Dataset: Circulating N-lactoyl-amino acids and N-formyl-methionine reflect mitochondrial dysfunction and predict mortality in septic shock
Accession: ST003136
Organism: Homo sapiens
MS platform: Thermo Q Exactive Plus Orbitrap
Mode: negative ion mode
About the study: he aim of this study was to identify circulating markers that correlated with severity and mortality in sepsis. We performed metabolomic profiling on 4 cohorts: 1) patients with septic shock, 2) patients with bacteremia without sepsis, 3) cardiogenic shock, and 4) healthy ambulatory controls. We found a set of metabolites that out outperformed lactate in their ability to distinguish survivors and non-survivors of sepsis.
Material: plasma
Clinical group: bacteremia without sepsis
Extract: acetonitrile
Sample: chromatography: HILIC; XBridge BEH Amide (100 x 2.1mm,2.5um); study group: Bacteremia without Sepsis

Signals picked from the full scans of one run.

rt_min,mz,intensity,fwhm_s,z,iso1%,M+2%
1.45,225.065,7.3e5,3,-,-,-
1.45,247.011,7.3e5,5,-,-,-
1.45,225.070,6.8e5,5,2,20,-
1.45,293.212,4.9e5,5,-,-,-
1.45,225.561,4.8e5,3,-,-,-
1.45,248.003,3.7e5,3,-,-,-
1.45,151.040,3.3e5,6,-,-,-
1.45,291.125,3.3e5,3,-,-,-
1.45,573.453,3.0e5,8,-,-,-
1.45,155.061,2.8e5,5,-,-,-
1.45,419.208,2.7e5,3,-,-,-
1.45,220.887,2.5e5,5,-,-,-
1.45,576.471,2.0e5,5,-,-,-
1.45,311.223,1.5e5,5,-,-,-
1.45,270.216,1.3e5,5,-,-,-
1.45,471.348,1.1e5,8,-,-,-
1.45,578.487,1.0e5,7,-,-,-
1.45,174.056,5.6e4,5,-,-,-
1.47,320.085,8.4e5,7,1,17,-
1.47,266.009,6.3e5,6,-,-,-
1.47,185.155,5.0e5,5,-,-,-
1.47,334.101,4.5e5,5,-,-,-
1.47,126.017,3.3e5,6,-,-,-
1.47,892.607,3.0e5,5,1,64,-
1.47,267.197,2.8e5,7,-,-,-
1.47,136.892,2.7e5,5,-,-,-
1.47,329.176,2.3e5,5,-,-,-
1.47,894.620,1.8e5,5,-,-,-
1.47,244.931,1.7e5,6,-,-,-
1.47,243.992,1.5e5,6,-,-,-
1.47,158.054,1.3e5,8,-,-,-
1.47,116.934,8.3e4,8,-,-,-
1.47,361.202,7.5e4,6,-,-,-
1.47,99.045,5.2e4,7,-,-,-
1.49,271.228,8.6e5,8,1,19,-
1.49,426.298,5.9e5,6,1,27,-
1.49,452.313,4.8e5,6,1,28,-
1.49,450.297,3.2e5,5,-,-,-
1.49,243.196,3.1e5,12,-,-,-
1.49,331.191,3.0e5,5,-,-,-
1.49,424.282,2.2e5,5,-,-,-
1.49,149.133,2.1e5,5,-,-,-
1.49,852.613,2.1e5,5,1,51,-
1.49,209.118,2.1e5,5,-,-,-
1.49,826.596,1.3e5,6,-,-,-
1.49,245.093,1.2e5,5,-,-,-
1.49,854.590,5.9e4,5,-,-,-
1.51,241.181,6.7e5,9,1,12,-
1.51,236.105,6.1e5,6,1,18,-
1.51,838.560,5.1e5,6,1,51,-
1.51,823.561,3.8e5,6,-,-,-
1.51,137.024,3.0e5,8,-,-,-
1.51,291.996,2.8e5,7,-,-,-
1.51,173.072,2.5e5,9,-,-,-
1.51,380.081,2.5e5,6,-,-,-
1.51,309.171,2.3e5,7,-,-,-
1.51,354.204,2.2e5,5,-,-,-
1.51,180.067,2.1e5,7,-,-,-
1.51,404.208,2.1e5,6,-,-,-
1.51,220.147,2.0e5,6,-,-,-
1.51,162.020,1.8e5,6,-,-,-
1.51,342.203,1.7e5,5,-,-,-
1.51,188.002,1.5e5,9,-,-,-
1.51,205.123,1.2e5,5,-,-,-
1.51,851.593,1.2e5,6,-,-,-
1.51,378.192,8.0e4,5,-,-,-
1.51,849.577,8.0e4,5,-,-,-
1.51,446.219,5.7e4,5,-,-,-
1.53,239.165,6.3e5,6,1,20,-
1.53,231.075,6.2e5,6,-,-,-
1.53,445.332,5.8e5,5,1,29,-
1.53,216.062,5.8e5,8,-,-,-
1.53,788.521,5.5e5,5,1,50,-
1.53,748.528,4.8e5,5,1,44,-
1.53,746.513,4.6e5,5,1,46,-
1.53,814.560,4.5e5,8,1,58,-
1.53,107.038,4.4e5,6,-,-,-
1.53,127.028,3.4e5,6,-,-,-
1.53,90.734,2.9e5,7,-,-,-
1.53,774.544,2.7e5,5,-,-,-
1.53,827.593,2.6e5,12,1,40,-
1.53,750.544,2.5e5,5,-,-,-
1.53,340.188,2.2e5,6,-,-,-
1.53,825.578,2.2e5,9,-,-,-
1.53,473.364,2.0e5,8,1,43,-
1.53,191.108,1.7e5,10,-,-,-
1.53,595.495,1.7e5,9,1,41,-
1.53,171.055,1.7e5,9,-,-,-
1.53,96.033,1.6e5,8,-,-,-
1.53,421.333,1.5e5,6,-,-,-
1.53,206.034,1.3e5,6,-,-,-
1.53,574.456,1.3e5,8,-,-,-
1.53,90.845,1.2e5,7,-,-,-
1.53,147.118,1.2e5,6,-,-,-
1.53,447.348,1.2e5,8,-,-,-
1.53,368.281,1.0e5,5,-,-,-
1.53,776.558,1.0e5,5,-,-,-
1.53,773.537,9.1e4,8,-,-,-
1.53,93.848,6.8e4,8,-,-,-
1.55,740.523,7.9e5,6,1,41,-
1.55,283.109,5.6e5,7,1,19,-
1.55,85.004,5.4e5,10,-,-,-
1.55,155.071,4.6e5,8,-,-,-
1.55,284.223,3.6e5,6,-,-,-
1.55,385.169,3.0e5,10,1,24,-
1.55,736.493,2.0e5,5,-,-,-
1.55,149.048,1.9e5,6,-,-,-
1.55,171.012,1.6e5,7,-,-,-
1.55,279.995,1.6e5,7,-,-,-
1.55,802.562,1.4e5,6,-,-,-
1.55,135.056,1.2e5,9,-,-,-
1.55,443.317,1.0e5,10,-,-,-
1.55,165.019,9.8e4,8,-,-,-
1.55,417.301,8.7e4,5,-,-,-
1.55,419.317,7.7e4,7,-,-,-
1.55,123.902,6.8e4,33,-,-,-
1.55,93.035,6.6e4,6,-,-,-
1.55,134.025,6.0e4,7,-,-,-
1.55,90.732,5.7e4,12,-,-,-
1.57,352.057,6.9e5,5,-,-,-
1.57,429.301,2.7e5,6,-,-,-
1.57,328.188,2.0e5,5,-,-,-
1.57,182.028,1.4e5,5,-,-,-
1.57,225.125,9.7e4,5,-,-,-
1.57,804.576,8.0e4,7,-,-,-
1.57,507.369,7.8e4,8,-,-,-
1.57,122.025,7.5e4,16,-,-,-
1.57,229.961,6.1e4,7,-,-,-
1.57,90.958,4.9e4,7,-,-,-
1.59,215.165,7.8e5,5,-,-,-
1.59,84.009,5.8e5,6,-,-,-
1.59,279.614,3.1e5,6,-,-,-
1.59,790.564,3.0e5,6,1,35,-
1.59,156.067,1.9e5,6,-,-,-
1.59,479.338,1.1e5,6,-,-,-
1.59,387.185,1.1e5,5,-,-,-
1.59,830.591,1.1e5,8,-,-,-
1.59,265.075,9.9e4,15,-,-,-
1.59,246.577,9.6e4,6,-,-,-
1.59,431.317,9.6e4,13,-,-,-
1.59,227.997,9.4e4,9,-,-,-
1.59,847.623,9.2e4,8,-,-,-
1.59,201.982,7.6e4,6,-,-,-
1.59,481.354,6.8e4,5,-,-,-
1.61,187.049,8.0e5,3,-,-,-
1.61,373.111,7.5e5,3,-,-,-
1.61,247.070,6.5e5,3,-,-,-
1.61,98.025,6.4e5,9,-,-,-
1.61,113.012,6.2e5,3,-,-,-
1.61,82.017,5.8e5,3,-,-,-
1.61,759.565,5.5e5,6,1,42,-
1.61,861.550,5.1e5,3,1,43,-
1.61,330.167,5.0e5,3,-,-,-
1.61,833.519,4.8e5,3,1,50,-
1.61,211.134,4.6e5,5,-,-,-
1.61,857.518,4.3e5,3,-,-,-
1.61,509.289,4.1e5,3,-,-,-
1.61,128.035,4.0e5,6,-,-,-
1.61,202.051,3.8e5,3,-,-,-
1.61,352.151,3.8e5,3,-,-,-
1.61,109.041,3.6e5,7,-,-,-
1.61,169.049,3.5e5,3,-,-,-
1.61,81.022,3.5e5,3,-,-,-
1.61,185.044,3.1e5,3,-,-,-
1.61,189.052,2.7e5,6,-,-,-
1.61,411.202,2.5e5,5,-,-,-
1.61,224.906,2.4e5,6,-,-,-
1.61,82.954,2.4e5,5,-,-,-
1.61,124.015,2.3e5,3,-,-,-
1.61,169.039,2.3e5,5,-,-,-
1.61,253.145,2.3e5,3,-,-,-
1.61,183.103,2.2e5,6,-,-,-
1.61,201.149,2.2e5,3,-,-,-
1.61,139.051,2.0e5,5,-,-,-
1.61,131.046,1.9e5,3,-,-,-
1.61,163.076,1.7e5,10,-,-,-
1.61,461.368,1.6e5,3,-,-,-
1.61,287.223,1.6e5,13,-,-,-
1.61,121.102,1.5e5,5,-,-,-
1.61,122.036,1.4e5,3,-,-,-
1.61,103.004,1.4e5,5,-,-,-
1.61,137.036,1.4e5,5,-,-,-
1.61,787.596,1.4e5,6,-,-,-
1.61,537.416,1.3e5,5,-,-,-
1.61,199.134,1.2e5,5,-,-,-
1.61,154.051,1.2e5,6,-,-,-
1.61,173.118,1.1e5,9,-,-,-
1.61,230.055,1.1e5,6,-,-,-
1.61,113.036,1.1e5,13,-,-,-
1.61,443.174,9.5e4,7,-,-,-
1.61,125.036,6.8e4,7,-,-,-
1.61,127.051,6.6e4,6,-,-,-
1.61,108.046,6.4e4,14,-,-,-
1.61,224.971,6.2e4,8,-,-,-
1.61,90.010,5.7e4,77,-,-,-
1.63,761.581,4.8e5,6,1,51,-
1.63,498.289,2.7e5,4,-,-,-
1.63,134.895,2.4e5,5,-,-,-
1.63,439.374,1.5e5,5,-,-,-
1.63,425.201,9.3e4,6,-,-,-
1.63,733.550,8.8e4,6,-,-,-
1.63,208.976,7.9e4,7,-,-,-
1.65,159.103,6.5e5,6,1,9,-
1.65,263.129,2.4e5,5,-,-,-
1.65,300.120,2.1e5,5,-,-,-
1.65,423.239,1.9e5,5,-,-,-
1.65,85.030,1.4e5,21,-,-,-
1.65,744.567,8.3e4,5,-,-,-
1.65,802.582,6.1e4,14,-,-,-
1.67,92.035,2.8e5,16,-,-,-
1.67,177.040,2.1e5,12,-,-,-
1.67,211.059,1.8e5,6,-,-,-
1.67,819.551,1.6e5,12,1,26,-
1.67,127.015,1.1e5,9,-,-,-
1.67,197.082,1.1e5,9,-,-,-
1.67,153.019,1.1e5,18,-,-,-
1.67,222.114,8.2e4,6,-,-,-
1.67,428.302,6.9e4,5,-,-,-
1.67,631.142,6.7e4,7,-,-,-
1.67,821.566,6.1e4,13,-,-,-
1.67,226.189,5.8e4,6,-,-,-
1.67,464.313,5.0e4,5,-,-,-
1.67,123.056,3.7e4,57,-,-,-
1.67,424.198,3.7e4,7,-,-,-
1.69,565.363,8.5e5,6,1,26,-
1.69,141.092,5.7e5,15,1,9,-
1.69,223.170,4.0e5,5,-,-,-
1.69,626.346,3.6e5,6,1,36,-
1.69,585.353,2.9e5,6,1,26,50
1.69,628.362,1.5e5,6,-,-,-
1.69,508.339,1.0e5,6,-,-,-
1.69,584.357,8.4e4,5,-,-,-
1.71,604.363,8.7e5,6,1,33,-
1.71,254.623,5.9e5,5,2,36,-
1.71,585.331,4.2e5,5,1,34,-
1.71,583.337,3.4e5,5,1,19,-
1.71,568.362,2.6e5,5,1,33,-
1.71,600.331,2.4e5,5,1,42,-
1.71,605.322,1.6e5,5,-,-,-
1.71,344.052,1.5e5,4,-,-,-
1.71,528.310,1.3e5,5,-,-,-
1.71,436.284,1.2e5,4,-,-,-
1.71,506.325,1.1e5,4,-,-,-
1.71,295.807,1.0e5,60,-,-,-
1.71,566.346,8.1e4,5,-,-,-
1.71,597.291,4.2e4,7,-,-,-
1.71,200.174,4.1e4,6,-,-,-
1.73,581.321,5.5e5,6,1,26,-
1.73,526.295,5.1e5,5,1,32,-
1.73,556.326,3.3e5,6,-,-,-
1.73,540.331,2.5e5,6,1,32,-
1.73,576.331,2.3e5,5,1,26,-
1.73,504.309,2.0e5,5,-,-,-
1.73,449.255,2.0e5,5,-,-,-
1.73,624.388,1.4e5,6,-,-,-
1.73,564.331,1.0e5,5,-,-,-
1.73,648.389,8.8e4,5,-,-,-
1.73,409.236,7.0e4,6,-,-,-
1.73,221.155,4.7e4,5,-,-,-
1.73,118.005,3.5e4,59,-,-,-
1.75,478.294,7.5e5,6,1,27,-
1.75,552.331,5.8e5,6,1,28,-
1.75,197.155,3.3e5,7,1,13,-
1.75,502.296,2.3e5,6,1,33,-
1.75,535.315,9.5e4,6,-,-,-
1.75,255.631,8.4e4,5,-,-,-
1.75,328.162,8.3e4,8,-,-,-
1.75,555.306,7.2e4,7,-,-,-
1.75,540.365,5.2e4,6,-,-,-
1.77,243.899,1.6e5,7,-,-,-
1.77,191.056,1.2e5,11,-,-,-
1.77,498.263,1.1e5,7,1,32,-
1.77,92.026,6.7e4,9,-,-,-
1.77,245.895,6.6e4,6,-,-,-
1.77,185.155,3.6e4,42,-,-,-
1.79,161.914,1.1e5,12,-,-,-
1.79,426.214,6.3e4,12,-,-,-
1.81,452.279,5.4e5,7,1,22,-
1.81,177.103,4.5e5,12,1,13,-
1.81,885.550,1.7e5,6,1,59,-
1.81,526.315,1.3e5,6,-,-,-
1.81,164.018,1.1e5,19,-,-,-
1.81,162.940,1.0e5,10,-,-,-
1.81,206.042,8.2e4,8,-,-,-
1.81,411.203,6.9e4,8,-,-,-
1.81,166.015,6.4e4,20,-,-,-
1.81,214.033,6.0e4,10,-,-,-
1.81,764.557,4.6e4,5,-,-,-
1.81,112.052,4.3e4,59,-,-,-
1.81,172.088,4.1e4,13,-,-,-
1.81,733.550,4.1e4,7,-,-,-
1.83,263.023,9.5e4,12,-,-,-
1.83,498.290,9.3e4,17,-,-,-
1.83,474.263,8.2e4,7,-,-,-
1.83,169.018,5.8e4,16,-,-,-
1.83,143.991,4.7e4,18,-,-,-
1.83,862.554,4.6e4,6,-,-,-
1.83,425.124,4.5e4,13,-,-,-
1.83,148.970,3.7e4,6,-,-,-
1.83,102.010,3.4e4,28,-,-,-
1.83,192.067,3.2e4,13,-,-,-
1.85,394.056,6.7e5,10,1,11,4
1.85,450.262,5.7e4,11,-,-,-
1.85,398.124,5.0e4,11,-,-,-
1.85,120.082,3.1e4,22,-,-,-
1.85,834.522,3.0e4,7,-,-,-
1.87,117.030,6.1e5,12,-,-,-
1.87,134.895,4.7e5,7,-,-,-
1.87,171.103,1.8e5,28,-,-,-
1.87,136.892,1.7e5,7,-,-,-
1.87,377.095,1.4e5,8,-,-,-
1.87,248.050,1.1e5,14,-,-,-
1.87,132.868,1.0e5,19,-,-,-
1.87,212.038,8.7e4,12,-,-,-
1.87,243.992,8.6e4,13,-,-,-
1.87,344.052,8.1e4,22,-,-,-
1.87,240.036,7.8e4,8,-,-,-
1.87,302.099,6.9e4,8,-,-,-
1.87,115.035,6.9e4,10,-,-,-
1.87,135.895,4.9e4,8,-,-,-
1.87,257.070,4.2e4,14,-,-,-
1.87,439.374,3.3e4,5,-,-,-
1.89,133.992,3.5e5,13,-,-,-
1.89,164.035,2.4e5,16,-,-,-
1.89,243.056,2.3e5,13,1,11,-
1.89,268.997,2.1e5,13,-,-,-
1.89,149.061,1.9e5,19,-,-,-
1.89,113.097,1.9e5,17,-,-,-
1.89,211.029,1.1e5,12,-,-,-
1.89,133.051,1.1e5,11,-,-,-
1.89,156.024,1.0e5,13,-,-,-
1.89,101.981,8.3e4,10,-,-,-
1.89,205.031,6.6e4,13,-,-,-
1.89,134.865,6.2e4,13,-,-,-
1.89,216.078,5.9e4,16,-,-,-
1.89,213.044,5.6e4,11,-,-,-
1.89,119.947,4.4e4,7,-,-,-
1.89,249.113,4.0e4,18,-,-,-
1.89,463.307,3.4e4,28,-,-,-
1.89,241.040,3.1e4,35,-,-,-
1.91,331.061,1.6e5,13,1,15,-
1.91,163.034,1.4e5,16,-,-,-
1.91,168.981,7.1e4,12,-,-,-
1.91,108.020,6.5e4,13,-,-,-
1.93,206.043,1.7e5,14,-,-,-
1.93,265.065,1.5e5,14,-,-,-
1.93,213.017,1.1e5,10,-,-,-
1.93,197.118,7.8e4,19,-,-,-
1.93,314.099,6.6e4,11,-,-,-
1.93,188.072,5.5e4,18,-,-,-
1.93,115.046,4.4e4,13,-,-,-
1.93,209.014,3.6e4,40,-,-,-
1.93,222.992,3.5e4,10,-,-,-
1.93,300.030,3.4e4,13,-,-,-
1.95,221.039,5.3e5,17,1,12,-
1.95,367.037,1.4e5,10,-,-,-
1.95,239.093,1.2e5,13,-,-,-
1.95,251.050,8.8e4,13,-,-,-
1.95,392.289,8.7e4,29,-,-,-
1.95,175.025,5.9e4,8,-,-,-
1.95,145.041,5.3e4,25,-,-,-
1.95,369.034,4.8e4,8,-,-,-
1.95,350.076,4.8e4,8,-,-,-
1.95,162.020,4.6e4,14,-,-,-
1.95,83.036,4.0e4,8,-,-,-
1.95,369.156,3.4e4,37,-,-,-
1.95,179.057,3.2e4,51,-,-,-
1.95,579.224,3.1e4,11,-,-,-
1.97,283.076,8.5e5,13,1,12,4
1.97,283.109,3.6e5,16,1,18,-
1.97,301.086,3.2e5,12,1,19,-
1.97,199.018,8.8e4,11,-,-,-
1.97,181.995,5.5e4,12,-,-,-
1.97,307.070,5.5e4,8,-,-,-
1.97,434.291,4.9e4,27,-,-,-
1.97,179.029,4.1e4,7,-,-,-
1.97,135.030,3.9e4,13,-,-,-
1.97,259.031,3.5e4,7,-,-,-
1.97,154.947,3.3e4,14,-,-,-
1.97,149.987,3.1e4,11,-,-,-
1.99,87.045,4.6e5,19,1,6,-
1.99,179.035,2.5e5,20,-,-,-
1.99,237.034,2.0e5,19,-,-,-
1.99,145.087,1.8e5,34,-,-,-
1.99,242.176,1.8e5,19,-,-,-
1.99,197.043,1.5e5,16,-,-,-
1.99,219.023,1.5e5,22,-,-,-
1.99,239.050,1.3e5,13,-,-,-
1.99,127.076,9.6e4,19,-,-,-
1.99,200.129,8.4e4,27,-,-,-
1.99,221.067,8.2e4,13,-,-,-
1.99,271.094,7.9e4,11,-,-,-
1.99,582.341,7.5e4,30,-,-,-
1.99,160.040,6.0e4,14,-,-,-
1.99,136.991,4.8e4,13,-,-,-
1.99,189.041,4.2e4,10,-,-,-
1.99,254.916,4.2e4,10,-,-,-
1.99,610.373,4.1e4,17,-,-,-
1.99,269.060,4.0e4,12,-,-,-
1.99,151.076,4.0e4,18,-,-,-
